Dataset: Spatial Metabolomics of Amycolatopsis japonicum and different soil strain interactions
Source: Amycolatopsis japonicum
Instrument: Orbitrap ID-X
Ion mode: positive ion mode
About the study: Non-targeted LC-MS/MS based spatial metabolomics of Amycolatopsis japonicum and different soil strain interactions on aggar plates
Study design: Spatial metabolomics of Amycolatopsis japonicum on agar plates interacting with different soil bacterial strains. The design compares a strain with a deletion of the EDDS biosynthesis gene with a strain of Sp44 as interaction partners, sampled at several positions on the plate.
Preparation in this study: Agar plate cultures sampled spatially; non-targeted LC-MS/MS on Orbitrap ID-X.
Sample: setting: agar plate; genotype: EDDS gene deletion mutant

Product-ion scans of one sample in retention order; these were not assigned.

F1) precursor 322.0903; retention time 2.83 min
<mz_values>70.0649 84.0444 84.0808 104.0532 120.0809 130.0497 131.0535 276.0854 304.0815 322.0909</mz_values>
<intensity_values>10.2 10.0 5.7 6.5 5.9 13.0 10.1 8.6 7.8 100.0</intensity_values>

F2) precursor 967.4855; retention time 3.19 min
<mz_values>185.1282 212.1030 269.1242 359.1560 416.1780 423.2005 570.2534 609.3398 684.2938 967.4833</mz_values>
<intensity_values>7.2 12.6 8.6 33.3 19.8 7.6 100.0 9.7 17.9 30.6</intensity_values>

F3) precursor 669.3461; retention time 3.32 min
<mz_values>199.1075 201.1236 215.1154 215.1390 227.1024 418.1882 441.2350 502.0019</mz_values>
<intensity_values>12.1 3.6 5.0 100.0 20.2 3.2 23.6 3.4</intensity_values>

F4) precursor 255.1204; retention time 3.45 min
<mz_values>57.0335 84.0804 86.0961 98.0605 181.0864 255.1208</mz_values>
<intensity_values>6.2 10.4 8.4 5.8 10.8 100.0</intensity_values>

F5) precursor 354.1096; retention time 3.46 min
<mz_values>65.0952 70.0650 80.1103 128.0318 196.0948 225.1076 255.0418 265.1160 283.1275 290.1129</mz_values>
<intensity_values>5.5 12.1 6.7 51.5 14.1 5.8 5.6 11.3 100.0 8.5</intensity_values>

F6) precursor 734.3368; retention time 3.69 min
<mz_values>171.1156 181.0999 185.0934 199.1108 213.0907 267.1384 346.1812 364.1926 393.1838 576.2769</mz_values>
<intensity_values>25.0 7.3 8.2 40.0 48.5 19.3 8.2 100.0 7.2 55.8</intensity_values>

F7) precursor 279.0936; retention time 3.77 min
<mz_values>86.0964 149.1078 150.1111 219.0582 279.0956</mz_values>
<intensity_values>16.6 58.1 100.0 7.7 5.8</intensity_values>

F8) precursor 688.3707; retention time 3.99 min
<mz_values>115.0859 198.1233 217.1365 226.1185 228.1340 229.1181 246.1445 326.1704 343.1971 444.2446</mz_values>
<intensity_values>8.3 8.5 18.6 41.3 11.9 9.5 6.4 9.7 100.0 14.8</intensity_values>

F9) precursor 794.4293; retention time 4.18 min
<mz_values>204.8198 215.1412 227.1029 229.1554 260.0811 324.1562 410.2594 421.8970 552.3052 721.8964</mz_values>
<intensity_values>6.6 6.7 9.0 38.4 7.4 34.3 7.1 8.0 100.0 7.2</intensity_values>

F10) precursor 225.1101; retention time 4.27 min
<mz_values>61.0394 68.0492 84.0440 86.0598 86.0960 99.0801 100.1116 130.1292 151.0753 225.1099</mz_values>
<intensity_values>3.2 3.7 12.0 10.9 3.5 3.6 5.2 3.7 4.6 100.0</intensity_values>

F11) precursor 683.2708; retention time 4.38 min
<mz_values>116.0707 185.0922 213.1236 227.0851 255.0796</mz_values>
<intensity_values>10.4 3.3 100.0 26.2 8.5</intensity_values>

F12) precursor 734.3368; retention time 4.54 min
<mz_values>120.0825 185.0951 196.0624 213.0908 217.1375 245.1318 277.1227 342.1509 360.1610 489.2061</mz_values>
<intensity_values>100.0 34.4 10.7 30.6 21.0 12.8 11.9 17.7 44.4 36.1</intensity_values>

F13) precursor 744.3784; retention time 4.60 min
<mz_values>86.0981 183.1534 211.1491 243.1398 256.0984 340.1949 371.1651 471.2933 484.2522 613.2982</mz_values>
<intensity_values>20.3 100.0 51.6 48.8 25.4 53.4 27.5 72.1 31.2 76.4</intensity_values>

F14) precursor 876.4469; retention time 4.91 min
<mz_values>173.1293 186.0879 201.1248 263.1412 312.1589 330.1681 411.2266 596.3104 597.2924 614.3199</mz_values>
<intensity_values>16.7 16.3 52.8 100.0 42.0 23.7 15.4 40.9 20.3 78.9</intensity_values>

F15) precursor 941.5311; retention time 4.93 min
<mz_values>115.0864 133.1782 187.1444 198.1237 226.1194 339.2030 393.4728 456.2836 589.8986 806.4354</mz_values>
<intensity_values>6.9 4.7 14.1 14.8 65.5 27.6 7.5 100.0 6.9 7.7</intensity_values>

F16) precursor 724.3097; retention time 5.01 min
<mz_values>209.0823 239.1295 292.0428 293.0511 310.0537 311.0612 366.0798 450.1402 479.1432 508.1832</mz_values>
<intensity_values>7.6 4.9 5.3 4.3 19.6 11.1 13.1 11.3 22.7 100.0</intensity_values>

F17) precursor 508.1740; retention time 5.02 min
<mz_values>209.0789 239.1259 253.0143 292.0386 293.0456 310.0486 311.0563 366.0747 479.1355 508.1758</mz_values>
<intensity_values>68.7 31.8 15.6 21.7 27.2 100.0 75.9 34.8 27.1 34.2</intensity_values>

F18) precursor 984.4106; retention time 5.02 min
<mz_values>128.8662 261.1073 290.1653 360.8319 529.1462 530.1559 768.2745</mz_values>
<intensity_values>4.7 75.1 7.3 7.6 12.3 100.0 76.1</intensity_values>

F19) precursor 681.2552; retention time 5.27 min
<mz_values>116.0704 213.1235 225.0696 253.0645</mz_values>
<intensity_values>12.6 100.0 22.9 5.4</intensity_values>

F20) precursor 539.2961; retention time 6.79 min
<mz_values>72.9705 91.1266 141.0658 186.9546 211.7862 339.1922 452.4960 500.2662 539.2979</mz_values>
<intensity_values>4.4 3.8 100.0 4.8 4.3 16.1 4.3 4.4 14.9</intensity_values>

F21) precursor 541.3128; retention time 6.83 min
<mz_values>141.0659 159.0765 339.1924 541.3137</mz_values>
<intensity_values>100.0 3.8 18.6 17.4</intensity_values>

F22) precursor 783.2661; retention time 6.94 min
<mz_values>116.0701 171.9834 175.0080 195.2445 213.1237 218.1493 293.1139 299.0843 327.0814 564.0013</mz_values>
<intensity_values>10.2 4.9 4.7 4.9 100.0 5.5 6.1 6.0 13.3 5.4</intensity_values>

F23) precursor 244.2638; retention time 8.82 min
<mz_values>55.0546 57.0187 57.0701 58.0654 62.0603 71.0858 85.1015 96.8761 226.2541 244.2657</mz_values>
<intensity_values>4.2 4.0 79.5 17.2 55.3 22.7 6.6 3.9 9.6 100.0</intensity_values>

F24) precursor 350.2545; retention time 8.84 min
<mz_values>87.0623 91.0210 105.0729 107.0519 109.0313 115.0938 133.1045 135.0836 143.0887 171.1203</mz_values>
<intensity_values>26.4 12.4 41.7 7.1 26.7 82.6 99.1 23.1 62.3 100.0</intensity_values>

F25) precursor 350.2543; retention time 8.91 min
<mz_values>87.0623 91.0208 105.0729 107.0523 109.0314 115.0937 133.1044 135.0835 143.0888 171.1202</mz_values>
<intensity_values>22.0 19.9 51.8 7.3 18.4 87.0 96.1 24.1 64.1 100.0</intensity_values>

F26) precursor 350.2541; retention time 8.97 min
<mz_values>87.0629 91.0215 105.0736 107.0531 109.0321 115.0945 133.1052 135.0845 143.0897 171.1213</mz_values>
<intensity_values>24.4 17.8 43.6 9.5 14.8 78.6 90.1 18.5 71.0 100.0</intensity_values>

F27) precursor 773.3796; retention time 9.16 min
<mz_values>175.0156 275.0681 331.1307 387.1934</mz_values>
<intensity_values>14.4 7.0 100.0 51.1</intensity_values>

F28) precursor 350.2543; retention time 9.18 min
<mz_values>87.0624 91.0208 105.0729 107.0521 109.0314 115.0937 133.1044 135.0835 143.0888 171.1203</mz_values>
<intensity_values>20.2 16.2 50.2 5.3 12.7 74.1 84.9 16.8 64.4 100.0</intensity_values>

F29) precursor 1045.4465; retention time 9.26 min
<mz_values>109.0283 127.0300 128.9910 167.9445 173.0211 235.7693 261.0371 335.0747 369.2658 376.3111</mz_values>
<intensity_values>4.5 3.0 3.6 4.1 24.8 4.1 34.5 100.0 5.2 4.7</intensity_values>

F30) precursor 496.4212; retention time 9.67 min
<mz_values>81.0705 89.0601 133.0868 167.9816 177.1132 179.1804 197.1914 239.1508 283.1782 475.8108</mz_values>
<intensity_values>3.8 100.0 58.8 5.7 8.9 5.3 52.9 7.0 57.1 4.0</intensity_values>

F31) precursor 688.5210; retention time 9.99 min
<mz_values>87.0450 89.0606 131.0715 133.0875 177.1146 283.1770 459.2827 503.3134</mz_values>
<intensity_values>11.5 100.0 4.3 66.8 16.1 3.9 3.8 19.1</intensity_values>

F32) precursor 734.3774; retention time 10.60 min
<mz_values>87.0454 89.0615 90.0646 133.0889 209.1221 237.0878 237.1178 293.1824 407.1742 467.2355</mz_values>
<intensity_values>5.7 30.2 6.6 21.5 62.9 8.4 100.0 40.1 5.9 5.6</intensity_values>

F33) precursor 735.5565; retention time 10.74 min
<mz_values>87.0456 89.0545 89.0614 90.0649 133.0888 134.0923 135.0938 177.1162 549.3520 550.3542</mz_values>
<intensity_values>14.5 14.1 100.0 23.8 54.0 23.7 10.3 10.7 11.6 16.3</intensity_values>

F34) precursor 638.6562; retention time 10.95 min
<mz_values>282.2805 309.3276 310.3115 327.3380 338.3418 593.6004</mz_values>
<intensity_values>4.3 39.0 100.0 40.3 4.2 24.1</intensity_values>

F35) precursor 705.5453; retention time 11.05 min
<mz_values>87.0458 89.0545 89.0614 90.0649 91.0660 133.0887 134.0923 135.0934 505.3250 506.3269</mz_values>
<intensity_values>9.7 14.2 100.0 25.1 9.9 52.4 24.2 12.0 15.7 14.3</intensity_values>

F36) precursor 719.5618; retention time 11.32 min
<mz_values>87.0451 89.0608 90.0643 91.0653 133.0880 134.0912 135.0932 177.1153 505.3204 506.3247</mz_values>
<intensity_values>9.4 100.0 23.4 10.2 54.5 21.4 10.7 8.7 15.2 12.7</intensity_values>

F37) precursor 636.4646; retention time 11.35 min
<mz_values>89.0599 133.0866 195.1231 239.1508 266.1332 283.1773 636.4667</mz_values>
<intensity_values>16.0 10.4 2.7 4.4 1.8 7.6 100.0</intensity_values>

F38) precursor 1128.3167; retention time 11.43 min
<mz_values>149.0448 221.0851 225.0432 239.0954 281.0516 299.0623 355.0701 356.0710 359.0292 429.0904</mz_values>
<intensity_values>54.0 69.7 46.2 56.8 42.3 78.7 100.0 47.9 65.7 64.7</intensity_values>

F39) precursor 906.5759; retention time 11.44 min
<mz_values>133.0858 219.1753 369.2999 414.2050 443.1717 499.2296 591.2251 609.2335 693.2767 738.5067</mz_values>
<intensity_values>15.4 28.2 17.0 14.2 100.0 14.3 18.7 33.6 14.4 20.8</intensity_values>

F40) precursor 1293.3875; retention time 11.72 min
<mz_values>149.0450 281.0521 285.0106 299.0629 341.0186 355.0705 356.0717 357.0680 359.0287 429.0900</mz_values>
<intensity_values>23.7 24.2 50.4 53.1 20.9 100.0 32.7 27.6 62.0 26.8</intensity_values>

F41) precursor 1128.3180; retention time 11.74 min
<mz_values>149.0449 221.0849 225.0433 239.0952 281.0521 285.0109 299.0624 355.0699 359.0285 429.0896</mz_values>
<intensity_values>46.9 58.9 40.6 43.7 35.7 28.6 84.0 100.0 59.9 55.0</intensity_values>

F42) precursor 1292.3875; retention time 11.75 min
<mz_values>225.0431 268.9790 281.0524 285.0106 299.0627 341.0201 355.0704 359.0292 371.1008 429.0899</mz_values>
<intensity_values>11.9 13.0 11.9 39.4 40.5 15.6 100.0 49.0 23.6 28.3</intensity_values>

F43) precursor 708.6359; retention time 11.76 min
<mz_values>89.0607 133.0878 177.1154 327.2066 439.2110 495.2746 551.3384 607.4009 663.4641 708.6349</mz_values>
<intensity_values>100.0 69.0 10.6 68.4 20.7 49.8 29.3 21.9 16.5 13.4</intensity_values>

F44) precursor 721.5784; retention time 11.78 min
<mz_values>347.2988 397.1920 397.2198 397.2823</mz_values>
<intensity_values>4.4 3.1 3.6 100.0</intensity_values>

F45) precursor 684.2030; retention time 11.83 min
<mz_values>149.0443 221.0841 225.0427 239.0944 285.0096 299.0616 341.0175 355.0695 359.0280 429.0888</mz_values>
<intensity_values>29.3 32.4 26.6 25.9 21.7 20.6 40.1 60.5 100.0 75.7</intensity_values>

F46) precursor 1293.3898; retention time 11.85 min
<mz_values>149.0450 281.0530 285.0107 299.0628 341.0188 355.0704 356.0711 359.0294 371.1021 429.0897</mz_values>
<intensity_values>20.9 19.7 50.0 44.5 22.5 100.0 41.4 53.6 24.3 31.5</intensity_values>

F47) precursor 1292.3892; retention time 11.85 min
<mz_values>149.0447 268.9783 281.0516 285.0099 299.0617 341.0178 355.0694 359.0279 371.1006 429.0882</mz_values>
<intensity_values>12.5 14.3 19.8 42.4 35.3 21.2 100.0 52.2 22.8 26.3</intensity_values>

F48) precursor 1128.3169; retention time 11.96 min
<mz_values>149.0449 221.0845 225.0435 239.0950 281.0519 285.0102 299.0622 355.0698 359.0283 429.0889</mz_values>
<intensity_values>41.3 48.8 33.0 46.6 35.4 26.9 83.7 100.0 60.1 59.6</intensity_values>

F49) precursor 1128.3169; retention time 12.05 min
<mz_values>149.0446 221.0845 225.0431 239.0951 281.0514 299.0621 355.0698 356.0706 359.0285 429.0893</mz_values>
<intensity_values>52.4 62.0 39.6 56.7 41.2 82.4 100.0 46.0 61.6 53.3</intensity_values>

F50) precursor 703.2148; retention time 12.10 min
<mz_values>89.0615 133.0888 223.0691 285.0168 299.0693 355.0783 356.0791 359.0371 360.0379 430.1003</mz_values>
<intensity_values>90.1 59.2 44.2 40.8 39.2 87.7 100.0 39.5 38.5 35.5</intensity_values>

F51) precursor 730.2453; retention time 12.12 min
<mz_values>87.0452 89.0609 131.0724 133.0880 177.1152 221.1423 547.3425</mz_values>
<intensity_values>12.0 100.0 3.2 64.2 14.4 3.7 21.4</intensity_values>

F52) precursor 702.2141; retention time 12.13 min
<mz_values>89.0609 133.0880 177.1152 223.0677 285.0152 299.0674 355.0762 359.0349 429.0968 503.3155</mz_values>
<intensity_values>100.0 69.1 15.9 17.2 15.6 24.6 45.2 27.0 15.7 28.0</intensity_values>

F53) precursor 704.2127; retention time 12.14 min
<mz_values>89.0609 90.0642 133.0880 223.0675 285.0156 299.0679 355.0761 356.0769 357.0745 361.0327</mz_values>
<intensity_values>100.0 15.9 58.4 18.0 15.2 15.9 34.2 18.3 39.2 17.5</intensity_values>

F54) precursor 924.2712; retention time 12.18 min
<mz_values>149.0449 223.0640 281.0518 285.0102 299.0620 341.0180 355.0696 359.0282 371.1008 429.0886</mz_values>
<intensity_values>15.8 15.4 16.1 39.3 37.3 18.5 100.0 49.0 27.1 31.9</intensity_values>

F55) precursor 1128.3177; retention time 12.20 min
<mz_values>149.0445 221.0844 225.0429 239.0948 281.0513 299.0620 355.0696 356.0704 359.0280 429.0895</mz_values>
<intensity_values>52.7 58.7 44.8 42.9 32.1 77.8 100.0 43.7 58.8 44.6</intensity_values>

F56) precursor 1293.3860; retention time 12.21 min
<mz_values>149.0449 285.0110 299.0633 341.0187 355.0703 356.0711 359.0290 360.0298 371.1016 429.0906</mz_values>
<intensity_values>18.8 46.6 45.5 23.8 100.0 35.7 63.4 19.5 23.3 35.7</intensity_values>

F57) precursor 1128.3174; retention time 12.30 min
<mz_values>149.0449 221.0849 225.0436 239.0955 281.0525 299.0629 341.0188 355.0706 359.0291 429.0905</mz_values>
<intensity_values>46.9 59.2 40.1 46.0 39.3 76.8 26.9 100.0 58.6 57.3</intensity_values>

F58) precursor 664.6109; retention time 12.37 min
<mz_values>89.0601 133.0868 177.1136 283.1781 440.2110 495.2721 496.2744 552.3374 608.4008 664.6101</mz_values>
<intensity_values>100.0 58.9 15.1 91.0 13.7 7.8 24.5 12.3 7.7 8.8</intensity_values>

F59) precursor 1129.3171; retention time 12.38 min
<mz_values>149.0445 221.0844 225.0429 239.0950 299.0619 355.0695 356.0700 357.0673 359.0281 429.0881</mz_values>
<intensity_values>55.9 65.9 49.6 53.9 77.7 100.0 38.7 40.7 66.7 42.6</intensity_values>

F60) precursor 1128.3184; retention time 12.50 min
<mz_values>149.0449 221.0847 225.0433 239.0951 281.0515 299.0621 355.0697 356.0701 359.0282 429.0889</mz_values>
<intensity_values>52.9 69.0 43.6 48.5 35.6 78.1 100.0 42.2 53.3 50.7</intensity_values>
